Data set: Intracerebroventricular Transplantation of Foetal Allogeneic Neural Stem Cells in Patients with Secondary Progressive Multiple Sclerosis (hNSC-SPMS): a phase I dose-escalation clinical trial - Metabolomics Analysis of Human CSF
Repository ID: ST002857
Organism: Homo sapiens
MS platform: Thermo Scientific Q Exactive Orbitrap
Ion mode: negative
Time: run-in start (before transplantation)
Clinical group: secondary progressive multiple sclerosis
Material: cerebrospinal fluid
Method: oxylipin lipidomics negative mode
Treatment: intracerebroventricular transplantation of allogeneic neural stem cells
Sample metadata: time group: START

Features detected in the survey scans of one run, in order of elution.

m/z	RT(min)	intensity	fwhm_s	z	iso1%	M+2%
410.929	3.29	3.0e4	2	-	-	-
359.085	3.29	2.9e4	5	-	-	-
283.086	3.29	2.7e4	3	-	-	-
409.931	3.29	2.7e4	3	-	-	-
419.051	3.29	2.7e4	80	-	-	-
369.174	3.29	2.7e4	2	-	-	-
405.027	3.29	2.6e4	2	-	-	-
463.957	3.29	2.5e4	2	-	-	-
438.965	3.29	2.4e4	2	-	-	-
343.052	3.29	2.1e4	2	-	-	-
418.962	3.29	1.0e5	2	-	-	-
420.958	3.29	9.3e4	2	1	34	-
240.064	3.29	6.6e4	8	-	-	-
385.012	3.29	6.1e4	2	-	-	-
453.013	3.29	4.4e4	2	-	-	-
397.003	3.29	4.3e4	2	-	-	-
215.004	3.29	4.2e4	2	-	-	-
595.121	3.29	3.1e4	118	-	-	-
468.976	3.29	2.7e4	2	-	-	-
405.053	3.29	2.7e4	2	-	-	-
415.014	3.29	2.5e4	2	-	-	-
228.966	3.29	2.5e4	2	-	-	-
493.069	3.29	2.3e4	71	-	-	-
273.992	3.29	2.1e4	2	-	-	-
160.973	3.29	2.0e4	63	-	-	-
316.445	3.30	2.0e4	3	-	-	-
227.165	3.31	9.7e4	9	-	-	-
191.107	3.32	3.3e4	4	-	-	-
177.091	3.33	3.4e4	4	-	-	-
241.090	3.34	3.0e4	2	-	-	-
285.207	3.34	3.0e4	9	-	-	-
243.160	3.35	8.0e4	5	-	-	-
268.192	3.35	2.1e4	2	-	-	-
329.233	3.37	2.0e5	3	-	-	-
164.895	3.37	4.5e4	74	-	-	-
397.221	3.37	2.4e4	2	-	-	-
157.097	3.38	4.7e4	89	-	-	-
136.893	3.38	2.3e4	5	-	-	-
582.141	3.38	1.5e5	150	-	-	-
381.966	3.39	2.6e5	4	-	-	-
218.982	3.39	2.3e5	106	-	-	-
353.013	3.39	1.5e5	2	-	-	-
357.014	3.39	1.4e5	4	-	-	-
203.060	3.39	1.3e5	57	-	-	-
146.922	3.39	1.0e5	15	-	-	-
242.038	3.40	3.1e5	2	-	-	-
375.024	3.40	1.6e5	5	-	-	-
373.953	3.40	1.3e5	2	-	-	-
600.026	3.40	1.2e5	5	-	-	-
657.158	3.40	1.2e5	105	-	-	-
221.048	3.40	2.3e5	3	-	-	-
284.085	3.40	2.0e5	2	-	-	-
118.961	3.40	1.6e5	1	-	-	-
510.119	3.40	1.6e5	119	-	-	-
384.950	3.40	1.3e5	3	-	-	-
729.178	3.40	1.3e5	33	-	-	-
150.988	3.40	1.2e5	4	-	-	-
351.034	3.41	2.0e5	3	-	-	-
277.034	3.41	1.5e5	3	-	-	-
158.977	3.41	1.4e5	104	-	-	-
173.117	3.41	1.3e5	7	-	-	-
192.980	3.41	1.3e5	3	-	-	-
583.138	3.41	1.1e5	34	-	-	-
608.037	3.41	1.0e5	2	-	-	-
530.043	3.41	8.5e4	4	-	-	-
463.234	3.41	2.2e5	5	-	-	-
222.318	3.41	1.8e5	3	-	-	-
285.082	3.41	1.5e5	3	-	-	-
308.034	3.41	1.2e5	4	-	-	-
145.086	3.41	1.1e5	3	-	-	-
106.040	3.41	9.4e4	20	-	-	-
286.066	3.42	1.2e5	3	-	-	-
355.028	3.43	2.3e5	6	-	-	-
159.974	3.43	1.2e5	3	-	-	-
173.081	3.43	1.1e5	3	-	-	-
353.013	3.43	9.0e4	2	-	-	-
164.926	3.43	1.6e5	5	-	-	-
338.984	3.44	2.9e5	7	-	-	-
137.024	3.44	5.4e4	3	-	-	-
498.093	3.44	7.7e4	19	-	-	-
222.318	3.44	6.7e4	2	-	-	-
201.038	3.44	6.4e4	16	-	-	-
168.102	3.44	5.5e4	3	-	-	-
123.901	3.44	4.9e4	2	-	-	-
433.964	3.44	4.6e4	6	-	-	-
133.040	3.44	3.8e4	25	-	-	-
657.158	3.45	1.3e5	27	-	-	-
284.085	3.45	7.5e4	2	-	-	-
161.045	3.45	6.7e4	11	-	-	-
430.006	3.45	5.7e4	2	-	-	-
134.035	3.45	5.2e4	15	-	-	-
141.066	3.45	4.8e4	25	-	-	-
595.120	3.45	3.9e4	2	-	-	-
581.140	3.45	2.5e5	43	-	-	-
373.953	3.45	1.4e5	6	-	-	-
339.984	3.45	6.1e4	3	-	-	-
242.943	3.46	8.2e4	8	-	-	-
145.049	3.46	6.7e4	24	-	-	-
302.985	3.46	5.9e4	3	-	-	-
102.932	3.46	4.0e4	3	-	-	-
144.044	3.46	2.1e4	22	-	-	-
222.684	3.46	2.7e5	4	-	-	-
243.160	3.46	2.2e5	5	-	-	-
160.892	3.46	8.2e4	24	-	-	-
382.003	3.46	6.8e4	4	-	-	-
138.055	3.46	5.0e4	29	-	-	-
111.007	3.46	4.1e4	5	-	-	-
185.081	3.46	3.9e4	43	-	-	-
310.931	3.46	3.8e4	5	-	-	-
124.050	3.46	3.5e4	15	-	-	-
239.164	3.46	3.4e4	3	-	-	-
130.050	3.46	2.9e4	16	-	-	-
206.996	3.47	5.0e4	5	-	-	-
215.009	3.47	4.3e4	3	-	-	-
136.893	3.47	3.2e4	2	-	-	-
410.969	3.47	2.9e4	2	-	-	-
374.954	3.47	2.8e4	5	-	-	-
108.019	3.47	2.6e4	3	-	-	-
180.972	3.47	7.7e4	13	-	-	-
130.982	3.47	3.6e4	23	-	-	-
146.081	3.47	3.1e4	4	-	-	-
165.066	3.47	2.7e4	48	-	-	-
119.060	3.47	2.7e4	18	-	-	-
257.139	3.47	2.6e4	4	-	-	-
494.110	3.48	6.0e4	3	1	38	-
346.054	3.48	5.8e4	3	-	-	-
236.912	3.48	2.5e4	6	-	-	-
129.018	3.48	2.2e4	20	-	-	-
139.050	3.48	2.2e4	22	-	-	-
154.995	3.48	2.2e4	7	-	-	-
671.100	3.48	2.0e4	2	-	-	-
171.026	3.49	8.4e4	59	-	-	-
571.111	3.49	6.1e4	20	-	-	-
164.082	3.49	4.6e4	25	-	-	-
145.930	3.49	2.9e4	14	-	-	-
316.948	3.49	2.9e4	4	-	-	-
127.014	3.49	2.4e4	29	-	-	-
114.935	3.49	2.1e4	11	-	-	-
137.071	3.49	7.3e4	27	-	-	-
159.893	3.49	7.1e4	26	-	-	-
285.126	3.49	5.0e4	4	-	-	-
658.158	3.49	5.0e4	37	-	-	-
190.928	3.49	3.5e4	3	-	-	-
584.139	3.49	3.4e4	36	-	-	-
171.065	3.49	3.0e4	4	-	-	-
180.923	3.49	2.7e4	9	-	-	-
245.947	3.49	2.6e4	9	-	-	-
212.129	3.49	2.4e4	12	-	-	-
227.201	3.49	2.3e4	5	-	-	-
238.677	3.50	1.0e5	1	-	-	-
125.034	3.50	3.8e4	31	-	-	-
151.087	3.50	3.0e4	10	-	-	-
269.151	3.50	3.0e4	22	-	-	-
136.893	3.50	2.7e4	14	-	-	-
168.066	3.50	2.1e4	8	-	-	-
234.911	3.50	2.0e4	3	-	-	-
255.122	3.50	2.0e4	5	-	-	-
178.977	3.50	6.0e4	13	-	-	-
157.097	3.50	4.4e4	29	-	-	-
267.072	3.50	3.1e4	28	-	-	-
279.908	3.50	2.9e4	9	-	-	-
647.129	3.50	2.7e4	14	-	-	-
356.244	3.50	2.6e4	2	-	-	-
261.942	3.50	2.5e4	7	-	-	-
194.048	3.50	2.3e4	18	-	-	-
293.176	3.50	2.3e4	2	-	-	-
358.014	3.50	2.3e4	2	-	-	-
247.170	3.51	9.4e4	3	-	-	-
731.177	3.51	6.1e4	33	1	51	-
235.926	3.51	3.6e4	11	-	-	-
162.892	3.51	1.0e5	26	-	-	-
227.128	3.51	4.9e4	6	-	-	-
375.041	3.51	4.4e4	2	-	-	-
222.938	3.51	2.2e4	3	-	-	-
270.207	3.52	2.5e5	2	1	14	-
147.920	3.52	7.0e4	14	-	-	-
169.097	3.52	4.2e4	27	-	-	-
152.977	3.52	3.0e4	9	-	-	-
147.055	3.52	2.9e4	20	-	-	-
156.998	3.52	2.5e4	16	-	-	-
245.983	3.52	2.3e4	6	-	-	-
241.217	3.52	2.2e4	31	-	-	-
187.133	3.52	1.1e5	7	1	23	-
149.936	3.52	7.6e4	20	-	-	-
146.982	3.52	7.1e4	26	-	-	-
192.928	3.52	6.0e4	20	-	-	-
193.098	3.53	2.1e4	12	-	-	-
224.165	3.54	9.7e4	2	-	-	-
327.217	3.54	2.9e4	5	-	-	-
127.038	3.54	2.6e4	2	-	-	-
193.926	3.55	6.1e4	16	-	-	-
204.940	3.55	3.0e4	22	-	-	-
267.929	3.55	2.3e4	13	-	-	-
127.039	3.55	3.4e4	4	-	-	-
358.014	3.55	2.1e4	2	-	-	-
375.024	3.56	1.0e5	4	-	-	-
573.109	3.56	3.7e4	24	1	42	-
209.117	3.56	2.9e4	4	-	-	-
377.021	3.56	2.6e4	3	-	-	-
206.972	3.57	2.2e4	12	-	-	-
191.107	3.57	4.7e4	4	-	-	-
431.265	3.57	4.0e4	2	-	-	-
239.903	3.57	2.1e4	10	-	-	-
459.202	3.58	1.4e5	2	1	29	-
146.938	3.58	3.3e4	17	-	-	-
235.944	3.58	3.3e4	12	-	-	-
309.170	3.58	2.7e4	4	-	-	-
292.995	3.58	3.9e4	4	-	-	-
337.166	3.58	2.1e4	3	-	-	-
195.138	3.59	1.4e5	3	1	15	-
211.133	3.59	4.8e4	9	-	-	-
208.976	3.59	2.8e4	3	-	-	-
103.919	3.59	2.1e4	14	-	-	-
150.055	3.59	2.1e4	29	-	-	-
646.131	3.59	2.0e4	12	-	-	-
351.034	3.59	1.6e5	4	1	27	41
249.978	3.59	1.2e5	15	-	-	-
515.121	3.59	1.0e5	3	1	24	-
229.180	3.59	5.7e4	3	-	-	-
108.044	3.59	3.5e4	47	-	-	-
107.024	3.59	2.7e4	28	-	-	-
227.004	3.60	3.1e5	4	-	-	-
289.937	3.60	9.3e4	21	-	-	-
209.154	3.60	3.4e4	6	-	-	-
405.089	3.60	2.6e4	3	-	-	-
222.937	3.60	2.3e4	2	-	-	-
505.093	3.60	2.2e4	2	-	-	-
315.058	3.61	1.0e5	4	-	-	-
361.063	3.61	4.7e4	3	-	-	-
247.170	3.61	4.0e4	3	-	-	-
243.018	3.61	2.8e4	3	-	-	-
255.135	3.61	2.2e4	31	-	-	-
223.170	3.61	2.2e4	13	-	-	-
316.057	3.61	2.1e4	4	-	-	-
601.323	3.62	9.5e4	3	1	34	-
325.249	3.62	6.0e4	4	-	-	-
221.082	3.62	2.3e5	6	1	14	-
118.925	3.62	5.1e4	3	-	-	-
289.069	3.62	3.7e4	3	-	-	-
167.082	3.62	3.0e4	56	-	-	-
303.989	3.63	7.5e4	20	-	-	-
161.893	3.63	4.7e4	24	-	-	-
223.133	3.63	3.6e4	2	-	-	-
137.034	3.63	2.3e4	31	-	-	-
445.296	3.64	1.9e5	3	1	28	-
427.032	3.64	3.4e4	2	-	-	-
437.291	3.64	3.3e4	2	-	-	-
533.239	3.64	2.5e4	3	-	-	-
513.283	3.64	2.5e4	3	-	-	-
183.113	3.64	2.4e4	26	-	-	-
391.285	3.64	2.0e4	1	-	-	-
419.051	3.64	5.6e4	3	-	-	-
187.097	3.65	1.1e5	15	-	-	-
167.019	3.65	1.5e5	3	-	-	-
532.038	3.65	5.4e4	3	-	-	-
287.062	3.65	4.6e4	3	-	-	-
150.988	3.65	4.0e4	3	-	-	-
163.087	3.65	2.7e4	39	-	-	-
449.150	3.66	1.1e5	2	-	-	-
286.064	3.66	6.1e4	3	-	-	-
225.113	3.66	5.8e4	2	-	-	-
251.129	3.66	3.5e4	3	-	-	-
339.181	3.66	3.5e4	3	-	-	-
222.936	3.66	2.3e4	11	-	-	-
239.128	3.67	2.7e5	3	1	12	-
167.143	3.67	2.5e4	4	-	-	-
401.254	3.67	2.4e4	4	-	-	-
154.062	3.67	2.0e4	2	-	-	-
307.117	3.67	5.2e4	2	-	-	-
583.256	3.67	4.9e4	2	1	35	-
183.102	3.68	2.3e4	27	-	-	-
451.022	3.70	4.6e4	2	-	-	-
329.197	3.70	2.9e4	2	-	-	-
269.131	3.70	6.3e4	4	-	-	-
343.212	3.70	3.0e4	5	-	-	-
201.940	3.70	2.2e4	22	-	-	-
448.307	3.71	1.3e5	2	1	27	-
501.204	3.71	5.5e4	4	1	37	29
273.171	3.72	4.7e4	7	-	-	-
567.317	3.72	3.7e4	2	-	-	-
346.177	3.72	2.6e4	2	-	-	-
127.039	3.72	2.6e4	13	-	-	-
115.919	3.72	2.9e5	53	-	-	-
216.123	3.72	3.4e4	35	-	-	-
267.160	3.72	3.0e4	13	-	-	-
329.233	3.73	2.2e5	2	1	20	-
309.171	3.73	1.3e5	2	1	17	-
397.221	3.73	3.0e4	3	-	-	-
301.023	3.73	2.8e5	2	-	-	-
103.039	3.73	1.7e5	40	-	-	-
241.002	3.73	1.3e5	2	-	-	-
558.119	3.73	1.2e5	3	1	29	-
282.995	3.73	1.1e5	2	-	-	-
301.006	3.73	9.5e4	3	1	20	-
284.974	3.73	5.9e4	2	-	-	-
345.211	3.73	5.8e4	2	-	-	-
283.264	3.73	5.3e4	5	-	-	-
345.228	3.73	4.8e4	2	-	-	-
517.244	3.73	4.0e4	2	-	-	-
302.022	3.73	3.7e4	2	-	-	-
554.125	3.73	3.6e4	3	-	-	-
242.176	3.73	3.5e4	14	-	-	-
249.153	3.73	3.2e4	11	-	-	-
658.135	3.73	3.0e4	2	-	-	-
315.022	3.73	2.9e4	3	-	-	-
559.088	3.73	2.7e4	2	-	-	-
626.107	3.73	2.4e4	3	-	-	-
207.138	3.73	2.1e4	2	-	-	-
367.029	3.74	2.4e5	2	1	24	42
227.165	3.74	2.1e5	5	1	17	-
357.014	3.74	2.1e5	3	-	-	-
255.233	3.74	1.7e5	36	-	-	-
315.058	3.74	1.4e5	3	-	-	-
503.229	3.74	1.1e5	2	1	32	-
259.013	3.74	8.2e4	2	-	-	-
376.024	3.74	7.5e4	2	-	-	-
421.084	3.74	7.1e4	2	-	-	-
243.018	3.74	6.5e4	2	-	-	-
458.173	3.74	6.1e4	2	-	-	-
315.137	3.74	5.6e4	3	-	-	-
156.980	3.74	5.4e4	43	-	-	-
669.438	3.74	5.2e4	2	-	-	-
323.220	3.74	5.2e4	3	-	-	-
208.976	3.74	4.9e4	3	-	-	-
573.365	3.74	4.5e4	4	1	42	-
405.089	3.74	4.4e4	2	-	-	-
359.011	3.74	3.6e4	3	-	-	-
562.126	3.74	3.3e4	1	-	-	-
423.192	3.74	2.4e4	37	-	-	-
253.144	3.74	2.4e4	10	-	-	-
335.046	3.74	2.2e4	1	-	-	-
236.105	3.75	3.0e5	2	1	15	-
351.034	3.75	8.9e4	4	1	22	46
220.146	3.75	4.7e4	2	-	-	-
311.063	3.75	4.3e4	3	-	-	-
361.063	3.75	4.0e4	2	-	-	-
225.359	3.75	2.7e4	2	-	-	-
317.054	3.75	2.6e4	2	-	-	-
316.057	3.75	2.5e4	4	-	-	-
229.108	3.75	2.0e4	21	-	-	-
221.154	3.75	2.3e5	2	1	15	-
283.110	3.75	2.0e5	3	1	18	-
361.163	3.75	1.4e5	2	1	22	-
309.084	3.75	4.9e4	5	-	-	-
351.134	3.75	2.1e4	1	-	-	-
273.098	3.75	2.1e4	21	-	-	-
222.684	3.76	6.8e4	4	-	-	-
431.265	3.76	4.9e4	2	-	-	-
151.050	3.76	4.1e4	56	-	-	-
305.158	3.76	2.6e4	3	-	-	-
431.229	3.76	2.5e4	3	-	-	-
241.119	3.76	2.4e4	11	-	-	-
413.155	3.76	2.1e4	10	-	-	-
695.300	3.76	4.0e4	2	-	-	-
255.160	3.76	3.4e4	12	-	-	-
263.165	3.76	3.1e4	3	-	-	-
237.044	3.77	8.2e4	3	-	-	-
467.265	3.77	8.1e4	2	1	37	-
315.181	3.77	3.3e4	4	-	-	-
257.176	3.78	2.3e5	2	1	15	-
445.296	3.78	6.6e4	3	1	34	-
253.075	3.78	4.7e4	3	-	-	-
143.045	3.78	4.3e4	57	-	-	-
279.159	3.78	3.9e4	4	-	-	-
583.257	3.78	3.0e4	2	-	-	-
331.249	3.78	2.3e4	3	-	-	-
393.228	3.78	5.6e4	3	-	-	-
438.213	3.78	2.6e4	2	-	-	-
133.049	3.78	2.1e4	4	-	-	-
239.445	3.79	6.3e4	6	-	-	-
295.154	3.79	2.5e4	7	-	-	-
431.219	3.80	6.4e4	2	-	-	-
116.920	3.80	4.3e4	52	-	-	-
343.212	3.80	1.2e5	2	1	21	-
187.133	3.80	9.3e4	4	1	12	-
365.195	3.80	2.3e4	2	-	-	-
341.233	3.81	3.1e4	3	-	-	-
237.116	3.81	2.3e4	2	-	-	-
285.134	3.82	1.5e5	2	1	13	-
448.307	3.82	6.5e4	2	-	-	-
211.061	3.82	4.1e4	2	-	-	-
249.113	3.82	2.2e4	8	-	-	-
353.122	3.82	2.0e4	2	-	-	-
394.296	3.83	3.0e4	2	-	-	-
327.164	3.83	2.7e4	3	-	-	-
375.024	3.83	2.7e5	3	1	28	19
761.355	3.83	2.6e4	5	1	60	-
425.053	3.84	6.8e4	2	-	-	-
365.034	3.84	4.6e4	2	-	-	-
427.050	3.84	3.2e4	2	-	-	-
243.196	3.85	1.1e5	3	1	17	-
389.077	3.85	2.9e5	3	1	27	22
195.014	3.85	2.5e5	2	-	-	-
209.067	3.85	2.4e5	3	-	-	-
431.033	3.85	2.3e5	2	1	33	21
150.988	3.85	2.1e5	2	-	-	-
483.998	3.85	1.4e5	3	1	28	-
224.032	3.85	1.2e5	8	-	-	-
137.026	3.85	1.1e5	3	-	-	-
211.046	3.85	7.5e4	3	-	-	-
